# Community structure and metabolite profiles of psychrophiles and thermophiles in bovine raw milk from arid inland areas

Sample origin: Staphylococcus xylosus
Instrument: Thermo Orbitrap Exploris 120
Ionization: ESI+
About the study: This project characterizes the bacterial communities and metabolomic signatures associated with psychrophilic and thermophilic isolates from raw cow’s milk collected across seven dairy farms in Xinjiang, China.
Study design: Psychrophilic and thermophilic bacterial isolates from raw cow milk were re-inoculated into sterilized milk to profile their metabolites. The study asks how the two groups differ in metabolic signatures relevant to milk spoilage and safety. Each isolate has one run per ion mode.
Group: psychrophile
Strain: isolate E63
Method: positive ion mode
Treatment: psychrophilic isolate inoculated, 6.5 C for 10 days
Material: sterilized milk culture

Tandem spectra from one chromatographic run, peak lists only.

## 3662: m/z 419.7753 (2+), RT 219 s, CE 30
116.0858	85
123.1171	721
140.1436	206
151.6060	83
159.0661	86
184.1329	116
202.1078	660
212.1642	169
216.1234	999
258.1704	122
284.1855	149
285.1852	101
312.7151	643
313.2176	226
341.2450	244
485.2885	190
541.3516	375
559.1400	83

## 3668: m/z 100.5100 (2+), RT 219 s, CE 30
48.0805	118
55.9907	113
59.0606	999
79.0182	547
88.0234	158
124.0319	134
166.6239	123

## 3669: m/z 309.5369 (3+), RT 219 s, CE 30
102.0915	350
123.1171	972
143.0947	999
145.0509	413
159.0661	234
164.6099	263
165.1074	413
188.0674	211
195.2749	227
202.1084	667
216.1240	416
246.1340	433
260.5548	219
758.2125	249

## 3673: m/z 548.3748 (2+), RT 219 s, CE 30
123.1169	851
146.1184	999
172.9763	332
181.0804	359
184.1691	484
202.1089	848
294.9019	350
334.7300	441
356.7403	820
397.7810	776
548.3817	612
629.4062	454
676.5577	427
912.5853	501
913.5882	682

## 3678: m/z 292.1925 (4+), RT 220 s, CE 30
123.1176	783
143.0948	630
143.5972	154
183.7569	150
193.1392	279
202.1075	999
216.1238	345
226.2595	150
245.1525	172
277.1835	179
302.1980	153
644.4208	137
646.4344	158
1078.5084	167

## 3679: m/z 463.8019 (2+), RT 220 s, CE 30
100.9598	165
102.0918	763
123.1169	869
143.0950	207
146.1193	272
159.0664	231
170.6081	159
202.1080	352
216.1235	999
255.7462	168
256.1920	262
284.1888	357
306.6971	521
307.2009	275
356.7440	489
429.6671	202
629.4030	332

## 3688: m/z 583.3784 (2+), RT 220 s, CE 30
123.1175	567
177.9855	182
184.1695	258
202.1082	469
216.1227	999
375.7675	224
385.2674	229
476.3243	201
485.2857	224
583.3762	200
1024.6417	173
1052.5273	181

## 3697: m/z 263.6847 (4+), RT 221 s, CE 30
114.5657	117
123.1171	999
124.1208	106
143.0942	532
145.0499	213
162.0765	128
164.6103	145
193.1389	802
193.6413	177
202.1078	954
227.1390	101
234.1785	153
245.1505	180
284.1861	172
293.1913	82
302.1965	568
324.2193	132
345.2382	203

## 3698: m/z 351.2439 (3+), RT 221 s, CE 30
123.1173	992
143.0951	152
184.1704	192
193.1387	805
193.6408	215
202.1079	999
234.1786	168
284.1864	269
284.6832	320
285.1855	169
302.1972	488
324.2185	199
334.7264	370
335.2311	158
345.2386	131
385.2706	135
485.2874	307
585.3784	169

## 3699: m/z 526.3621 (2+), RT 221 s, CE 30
123.1171	805
184.1703	688
202.1084	727
284.1872	497
285.1852	295
334.7279	493
335.2312	275
375.7681	999
376.2675	470
385.2705	517
476.3174	388
476.8204	295
485.2861	593
526.3611	668
567.3653	255
585.3748	678
868.5537	837
869.5580	336

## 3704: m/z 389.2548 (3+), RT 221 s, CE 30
123.1172	910
132.4805	220
143.0942	324
145.1980	210
184.1343	427
193.1388	530
202.1076	999
216.1239	857
284.6848	518
285.1876	369
334.7303	320
1024.1105	263

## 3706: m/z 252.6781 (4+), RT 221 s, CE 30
114.5656	91
123.1172	999
124.1208	105
140.1438	176
143.0945	324
145.0499	158
171.1257	633
171.6276	92
193.0862	170
193.1389	305
202.1079	710
245.1503	101
258.1705	437
284.1877	94
301.2139	89
302.1960	161
324.2174	109
345.2402	103

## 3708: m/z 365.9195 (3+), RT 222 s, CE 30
123.1170	908
153.7251	248
164.7448	295
183.8636	287
186.5072	248
193.1396	475
202.1082	999
236.6615	277
296.9768	285
346.1531	257
356.7415	328
477.7364	272
594.7738	282
672.4491	304
1012.1279	265

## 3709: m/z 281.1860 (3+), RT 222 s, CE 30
113.9363	122
123.1172	999
140.1442	277
143.0946	338
145.0499	188
159.0666	100
171.1254	550
171.6277	176
184.1340	118
198.0671	89
202.1075	867
203.1120	106
216.1240	362
227.1395	119
250.1572	106
258.1717	422
324.2166	118
598.4139	89

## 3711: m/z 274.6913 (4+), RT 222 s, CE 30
114.5653	166
123.1171	999
143.0942	321
145.0497	183
146.1182	162
164.6101	107
165.1082	108
193.1387	459
202.1079	653
215.1521	416
215.6536	91
227.1396	91
245.1508	100
246.1330	153
302.1970	298
324.2175	128
345.2390	127
346.2234	193

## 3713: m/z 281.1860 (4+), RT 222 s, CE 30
123.1171	999
124.1197	179
140.1430	195
143.0947	509
145.0499	278
151.5255	101
158.7323	107
159.0650	184
171.1258	436
184.1331	117
202.1082	967
216.1235	430
218.5196	118
258.1714	288
364.6495	129
490.9069	114
492.8139	117
935.3700	115

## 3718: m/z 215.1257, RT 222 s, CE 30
68.0238	74
159.0661	93
173.8475	80
215.1264	999

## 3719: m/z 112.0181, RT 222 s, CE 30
42.0340	197
70.9421	24
78.9990	69
79.9970	41
88.0044	999
89.0021	539
90.0012	35
97.0097	268
98.0075	193
100.0117	51
101.0118	26
112.0180	56

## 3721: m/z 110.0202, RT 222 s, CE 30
42.0340	198
68.9934	31
77.9988	472
86.0065	35
87.0041	999
88.0043	109
90.0083	29
97.0096	21
98.0145	39
99.0134	33
107.0197	30
110.0202	259

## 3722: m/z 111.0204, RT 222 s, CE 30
42.0340	198
77.9989	325
87.0042	999
88.0043	249
89.0021	52
96.0095	39
97.0097	68
99.0135	23

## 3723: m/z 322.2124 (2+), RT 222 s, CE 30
78.8840	204
81.0699	314
85.0654	221
102.0917	437
106.0868	216
123.1169	999
146.1181	619
159.0662	399
164.6100	194
165.1086	512
184.1361	248
215.1517	824
216.1230	970
346.2222	519

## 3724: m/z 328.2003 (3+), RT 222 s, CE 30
123.1175	433
143.0945	692
143.5962	137
196.1687	128
202.1073	999
216.1244	245
243.1468	179
245.1479	148
704.7003	146

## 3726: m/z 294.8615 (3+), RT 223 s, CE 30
102.0914	567
114.5656	125
123.1170	999
140.1439	130
143.0943	589
145.0499	122
159.0651	143
184.1339	91
193.1389	441
202.1078	835
203.1114	86
216.1232	515
245.1502	90
250.1555	92
302.1969	326
324.2177	101
345.2401	176
416.2276	122

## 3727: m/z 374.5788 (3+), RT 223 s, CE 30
123.1174	959
171.1261	681
184.1333	363
200.5143	225
202.1082	999
216.1238	738
247.5427	261
303.2067	492
321.2068	248
668.3267	270

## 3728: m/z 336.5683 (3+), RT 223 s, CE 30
123.1173	650
135.9808	189
140.1444	190
171.1262	630
184.1348	199
193.1386	403
202.1080	999
217.7884	220
222.7687	181
226.6837	196
245.1485	205
258.1725	253
312.7181	243
354.9379	195
382.4880	185
620.0701	232

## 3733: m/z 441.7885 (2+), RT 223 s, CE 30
94.9651	190
101.7244	185
102.0915	999
107.8440	214
123.1166	444
215.2918	243
216.1229	691
284.1874	220
334.7289	323
441.7828	220

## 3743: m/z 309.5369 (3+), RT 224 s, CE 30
102.0915	726
123.1171	999
126.1099	248
143.0944	209
145.0923	221
146.3189	209
182.0562	194
184.1319	223
202.1082	593
246.1346	253
302.1958	242
324.9867	245

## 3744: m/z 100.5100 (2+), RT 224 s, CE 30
55.0547	144
56.9649	225
59.0605	999
66.1902	128
69.0376	137
70.0126	304
79.0180	635
88.0225	178
96.1617	149
160.2171	132

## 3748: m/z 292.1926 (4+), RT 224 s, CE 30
123.1171	912
143.0943	698
143.5963	122
145.0498	185
159.0656	103
184.1336	165
184.6369	104
193.1384	398
202.1076	999
203.1114	99
216.1239	381
227.1395	91
245.1502	199
250.1542	184
284.1869	122
302.1975	220
345.2397	108
416.2304	94

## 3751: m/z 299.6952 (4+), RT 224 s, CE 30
140.1445	153
143.0945	579
143.5952	90
145.0500	243
193.1392	564
200.1471	108
202.1078	999
203.1123	94
216.1235	229
245.1502	186
246.1343	135
253.8827	139
265.1594	283
302.1966	369
303.1999	91
324.2194	111
345.2397	101
346.1507	199

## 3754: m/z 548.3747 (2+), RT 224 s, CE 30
123.1173	900
136.4095	406
144.1023	576
146.1182	569
184.1692	553
186.6497	424
190.2091	384
202.1080	800
218.3107	363
343.7281	436
397.7822	999
511.3161	400
548.3683	705
912.5762	927

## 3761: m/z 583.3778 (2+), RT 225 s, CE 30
123.1171	470
166.1590	132
184.1701	185
202.1077	419
216.1233	999
284.1862	212
284.6837	166
285.1835	238
298.2018	123
325.7234	174
334.7281	219
375.7674	234
476.3174	213
485.2866	271
567.3670	130
585.3766	162
768.4635	115
868.5544	150

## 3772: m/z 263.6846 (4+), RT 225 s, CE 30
123.1170	999
124.1207	127
143.0942	394
145.0502	241
162.0770	108
164.6094	111
184.1335	148
193.1388	732
193.6414	139
202.1080	926
228.1234	106
234.1783	121
234.6802	112
245.1502	151
284.1862	215
302.1964	527
324.2182	120
345.2394	211

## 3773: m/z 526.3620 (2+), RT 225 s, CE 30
123.1173	999
128.1077	362
184.1700	895
202.1073	963
234.1787	402
284.1859	569
334.7288	908
335.2310	384
375.7690	948
376.2707	471
385.2706	642
476.3154	488
485.2874	494
526.3636	602
567.3611	373
585.3752	638
868.5515	995
869.5582	413

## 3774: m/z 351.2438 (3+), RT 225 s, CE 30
123.1172	877
143.0945	426
143.5959	107
184.1336	147
193.1389	621
193.6404	160
202.1077	999
203.1114	128
216.1235	264
234.1782	189
284.1877	230
284.6853	270
285.1841	120
302.1984	355
324.2192	119
334.7286	398
485.2831	137
585.3783	163

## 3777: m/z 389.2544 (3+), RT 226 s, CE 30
123.1170	999
143.0947	439
143.5954	158
159.0653	168
184.1336	409
193.1391	363
199.3592	128
202.1076	958
216.1222	618
234.1781	188
250.1545	179
284.1870	284
284.6848	440
285.1864	221
302.1982	143
317.8815	153
334.7299	204
485.2873	316

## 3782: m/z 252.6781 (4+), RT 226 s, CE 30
123.1166	999
143.0945	225
145.0503	299
171.1266	531
193.0858	207
193.1389	543
202.1082	838
206.0007	195
218.4105	197
245.1506	204
258.1715	298
290.9792	205
323.8516	214
493.7334	221
543.6157	196

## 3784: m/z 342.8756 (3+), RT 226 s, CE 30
123.1170	999
140.1440	219
143.0943	461
184.1329	323
202.1084	986
215.1165	443
216.1226	490
242.2290	222
315.7963	204
346.1526	379
958.7123	277

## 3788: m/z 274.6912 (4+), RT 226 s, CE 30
121.9148	386
123.1173	999
134.0371	335
143.0948	803
193.1389	707
202.1087	645
215.1528	455
682.0292	328

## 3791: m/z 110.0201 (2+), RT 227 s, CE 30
68.9934	29
77.9988	462
86.0065	35
87.0041	999
87.5054	55
88.0043	105
89.5068	432
90.0083	36
98.0144	35
98.5121	451
99.0134	36
99.5123	85
107.0198	27
110.0202	272
113.9638	262
118.5278	40
131.9744	164
154.9904	72

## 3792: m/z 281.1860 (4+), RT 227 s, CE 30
123.1174	999
143.0947	407
171.1264	468
184.1337	230
202.1080	844
216.1226	322
219.9973	202
258.1717	395

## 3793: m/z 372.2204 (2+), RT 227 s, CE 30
81.0698	187
96.8949	189
99.7986	189
123.1171	625
129.0551	232
142.3197	202
143.0947	999
158.3736	222
176.2418	185
202.1083	696
207.5525	210
216.1235	682
246.1349	633
250.1549	313
266.2741	212
561.4988	209

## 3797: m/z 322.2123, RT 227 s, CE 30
81.0701	255
102.0916	999
123.1171	835
136.9247	273
140.8975	282
246.1349	501
260.1485	367

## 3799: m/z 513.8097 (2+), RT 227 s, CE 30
123.1177	473
143.5182	318
159.0660	475
159.3322	320
202.1085	708
216.1234	999
346.1512	530
356.7006	579
406.7485	451

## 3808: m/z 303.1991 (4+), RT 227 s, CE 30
143.0944	602
151.5155	627
202.1088	999
216.1236	538
236.0016	478
489.4710	465
1083.4108	481

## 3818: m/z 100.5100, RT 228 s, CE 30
55.0545	136
59.0605	999
70.0129	168
79.0179	613

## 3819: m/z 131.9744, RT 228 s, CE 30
42.0340	34
69.0701	30
72.9377	35
84.0445	24
86.0965	999
87.1001	25
88.0042	115
89.0026	30
89.9401	77
107.9508	41

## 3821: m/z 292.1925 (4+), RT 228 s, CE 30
123.1171	999
124.1200	97
143.0944	764
143.5965	145
145.0499	232
159.0653	103
184.1335	197
193.1389	408
193.6403	95
202.1080	920
203.1117	98
216.1237	368
227.1389	108
245.1495	190
250.1550	190
284.1865	112
302.1974	257
345.2380	118

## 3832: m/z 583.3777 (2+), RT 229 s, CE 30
123.1173	389
184.1703	212
202.1085	382
216.1236	999
284.1886	127
284.6851	217
285.1854	146
325.7262	123
334.7278	260
375.7682	151
376.2683	134
426.2717	134
432.7842	134
476.3148	124
485.2854	287
567.3643	136
585.3785	165
868.5629	184

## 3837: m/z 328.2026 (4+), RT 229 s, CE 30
143.0945	776
145.0502	344
163.4524	300
166.1980	256
202.1076	999
258.1698	329
346.1488	364
736.9613	301
798.4100	280

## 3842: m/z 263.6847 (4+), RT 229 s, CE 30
123.1171	915
124.1200	153
143.0943	595
145.0497	236
164.6105	185
184.1335	115
190.1253	134
193.1388	771
193.6411	120
202.1076	999
203.1107	119
227.1387	154
245.1486	133
302.1975	593
324.2166	170
345.2396	276
389.7794	105
926.1030	122

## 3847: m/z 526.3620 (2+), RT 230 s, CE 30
123.1168	742
166.1597	280
184.1706	513
202.1072	763
284.1856	455
285.1853	310
334.7292	657
335.2311	352
375.7661	999
376.2714	415
385.2726	329
476.3167	293
476.8201	244
485.2855	460
526.3635	625
585.3748	462
586.3813	313
868.5498	680

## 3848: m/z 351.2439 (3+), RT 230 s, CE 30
123.1167	776
136.4809	121
143.0950	236
161.2105	131
186.1316	148
193.1393	880
193.6411	203
202.1082	999
234.1777	159
284.1863	208
284.6857	267
302.1984	372
334.7299	484
335.2279	175
345.2371	193
485.2846	226
494.9024	128
585.3782	242

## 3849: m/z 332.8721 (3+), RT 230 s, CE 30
114.5658	132
115.0391	128
123.1169	838
143.0942	782
143.5961	99
145.0498	145
155.6056	77
159.0653	277
184.1326	120
190.1256	89
202.1077	999
216.1234	915
217.1284	99
245.1514	165
250.1546	267
250.6561	129
324.2165	129
416.2291	274

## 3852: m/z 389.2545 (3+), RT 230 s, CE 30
123.1170	999
124.1205	323
143.0947	699
157.4325	265
184.1337	484
193.1392	358
202.1084	913
216.1240	745
246.6689	223
250.1561	294
284.6850	411
285.1847	297
317.8840	379
324.2151	296
334.7286	473
385.2783	244
854.5692	225
912.6082	240

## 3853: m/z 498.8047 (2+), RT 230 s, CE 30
112.7398	44
123.1171	338
159.0658	138
172.4097	41
176.0924	75
202.1074	285
216.1234	999
217.1277	121
284.1882	131
284.6851	270
285.1853	163
291.1940	115
391.7435	178
392.2426	50
416.2266	50
485.2889	147
486.2922	45
699.4099	107

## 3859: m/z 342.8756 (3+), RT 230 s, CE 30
123.1174	999
143.0943	502
193.1395	854
202.1071	797

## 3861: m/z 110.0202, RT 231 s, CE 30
42.0340	200
68.9934	32
69.0701	43
77.9989	467
86.0065	34
87.0041	999
88.0043	98
90.0084	31
98.0145	33
99.0135	32
107.0198	26
110.0202	240

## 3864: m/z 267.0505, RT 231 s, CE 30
81.0701	122
84.0808	82
102.0915	141
123.1169	146
143.0943	107
202.1075	103
207.0311	82
234.0180	95
252.0269	120
262.9464	79
264.0496	61
267.0500	999

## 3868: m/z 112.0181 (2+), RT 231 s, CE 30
55.0543	94
69.0700	367
78.9992	95
88.0044	999
88.5029	188
89.0021	509
90.5069	106
91.5050	58
97.0097	289
98.0074	162
99.5124	551
100.0117	96
100.5101	356
112.0180	77
115.9645	120
117.9597	68
133.9747	90
138.9806	67
